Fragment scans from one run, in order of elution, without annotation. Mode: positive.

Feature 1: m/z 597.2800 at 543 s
243.856 6
336.060 6
353.956 7
434.982 3
562.079 18
563.020 8
579.577 31
580.222 100

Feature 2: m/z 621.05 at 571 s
510.997 5
539.091 14
557.110 38
602.877 100

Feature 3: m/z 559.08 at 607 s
476.080 29
477.094 4
488.034 100
489.090 22

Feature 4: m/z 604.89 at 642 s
512.102 4
512.885 4
522.000 6
538.037 8
539.074 41
540.041 100
541.046 62
585.929 7
586.950 7

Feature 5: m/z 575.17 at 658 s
418.017 49
419.032 8
461.941 100
462.911 21
492.000 26
492.985 7

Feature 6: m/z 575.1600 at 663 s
417.942 47
418.968 5
461.922 100
462.940 22
491.995 27
492.911 8

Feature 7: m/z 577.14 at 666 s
359.725 7
379.000 16
418.021 20
418.905 22
419.817 23
421.248 7
461.891 35
462.955 100
463.907 83
464.851 21
492.832 32
493.776 6
494.956 7
518.195 22
531.166 5
533.229 9
548.669 5

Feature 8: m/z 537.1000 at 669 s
267.715 4
364.816 8
421.837 4
447.921 7
465.001 12
466.029 13
492.696 3
501.257 7
509.102 17
518.377 15
519.100 100
520.046 8

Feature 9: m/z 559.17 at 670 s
376.313 5
388.003 3
400.396 4
420.174 3
429.024 4
430.270 7
444.120 11
445.187 7
457.873 6
471.698 4
473.402 3
474.304 5
476.092 26
487.183 30
487.941 42
488.953 5
502.891 15
513.302 5
514.166 5
515.156 94
516.091 14
531.137 100
532.088 36
541.086 37
541.890 8

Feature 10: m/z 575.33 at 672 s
379.015 6
417.985 74
419.066 5
461.918 100
462.901 20
491.927 18
493.110 4

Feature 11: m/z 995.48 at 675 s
374.842 6
397.037 5
470.260 5
510.794 6
552.179 23
553.130 22
554.129 5
570.150 29
571.281 9
599.203 97
605.425 5
636.987 5
642.472 7
682.089 9
710.279 21
725.263 13
783.244 5
802.367 6
809.922 5
844.312 10
861.254 9
866.190 63
883.419 10
894.315 9
909.965 6
915.128 4
918.448 6
923.400 25
933.311 13
946.258 13
950.161 7
951.331 11
963.270 5
967.290 69
977.275 100
978.278 58

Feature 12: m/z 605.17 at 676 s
475.901 9
557.021 5
559.017 15
576.923 20
586.980 100

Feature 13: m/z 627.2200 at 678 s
480.038 5
520.106 6
524.049 7
555.096 8
568.039 24
568.934 5
578.920 6
581.099 12
582.066 7
583.035 100
584.041 16
599.055 23
609.054 58
610.055 10

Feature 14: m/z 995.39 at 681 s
285.169 11
382.258 11
396.957 16
446.209 13
463.112 11
492.222 13
525.212 23
552.368 13
553.235 55
570.013 38
581.990 21
598.221 13
599.124 100
637.827 19
659.208 13
665.037 12
685.274 14
710.017 39
728.300 14
838.205 39
843.822 14
865.867 54
867.231 17
893.994 23
914.241 27
923.323 25
933.254 22
946.138 27
949.142 12
950.557 25
953.334 12
963.141 43
967.261 58
968.091 25
977.302 31
978.251 88

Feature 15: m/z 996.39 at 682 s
525.197 14
536.056 12
553.257 8
599.902 5
655.079 15
710.036 10
711.119 14
784.101 7
845.079 30
866.434 27
867.397 3
924.188 7
934.369 9
952.395 9
963.817 12
964.929 10
968.397 100
978.858 42
979.571 18

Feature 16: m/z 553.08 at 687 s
250.974 3
423.942 44
480.030 3
480.939 10
506.982 23
525.011 100
535.062 88

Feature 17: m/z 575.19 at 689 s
375.145 3
417.960 34
419.054 7
461.908 58
484.959 3
492.181 12
503.077 14
504.075 3
516.159 29
531.064 100
532.145 37
546.888 15
557.075 61
558.156 19

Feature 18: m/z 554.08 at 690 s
170.865 3
395.869 4
423.970 40
425.079 6
451.997 9
463.810 11
479.970 5
480.864 4
482.098 6
507.215 31
508.264 4
508.921 4
524.970 100
526.022 25
527.087 8
535.122 93
536.107 18

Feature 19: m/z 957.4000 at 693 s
708.294 3
726.332 19
744.301 19
745.360 4
939.289 100
940.294 7

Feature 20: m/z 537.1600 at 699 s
407.945 14
435.950 5
491.018 17
509.021 10
518.093 6
519.015 100

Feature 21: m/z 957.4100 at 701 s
726.277 16
727.267 5
744.247 20
745.241 4
939.249 100
940.272 6

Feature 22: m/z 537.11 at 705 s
408.232 5
408.837 3
436.017 6
464.744 6
474.072 4
491.102 11
491.851 4
509.032 14
518.106 10
519.063 100

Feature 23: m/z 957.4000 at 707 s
708.199 7
709.191 4
714.299 4
726.045 20
744.248 20
840.093 6
842.246 4
911.286 6
939.197 100
940.289 34

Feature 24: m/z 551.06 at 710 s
321.288 8
420.286 3
422.084 9
467.770 7
505.050 13
522.926 43
533.041 100

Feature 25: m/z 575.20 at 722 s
347.058 13
418.012 5
419.263 12
457.323 8
458.676 7
461.847 100
463.005 29
491.732 23
556.885 5

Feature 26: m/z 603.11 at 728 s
402.104 5
445.946 65
489.851 100
491.991 3
538.922 4
559.062 70
575.055 4

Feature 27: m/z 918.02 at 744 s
370.069 74
486.789 94
529.221 92
532.933 24
546.845 35
615.654 23
635.201 30
639.769 15
673.991 24
695.906 48
715.056 67
732.941 77
734.816 37
800.969 100
803.093 12
819.122 36
889.926 100
896.622 11

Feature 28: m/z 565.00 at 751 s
362.905 3
381.835 7
384.973 4
407.781 5
419.495 5
436.081 4
447.503 5
453.981 24
475.862 6
493.790 13
494.756 5
518.457 6
519.075 100
520.102 17
537.027 29
547.036 10

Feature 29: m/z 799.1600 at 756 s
410.958 15
590.935 3
598.985 23
698.956 100

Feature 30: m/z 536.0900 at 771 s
197.845 25
222.761 22
268.852 59
423.944 4
451.168 4
461.925 13
465.048 9
489.999 100
491.389 4
516.944 18
517.955 11

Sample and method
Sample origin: Microcystis aeruginosa
Instrument: LCQ Classic
Title: Microcystis aeruginosa
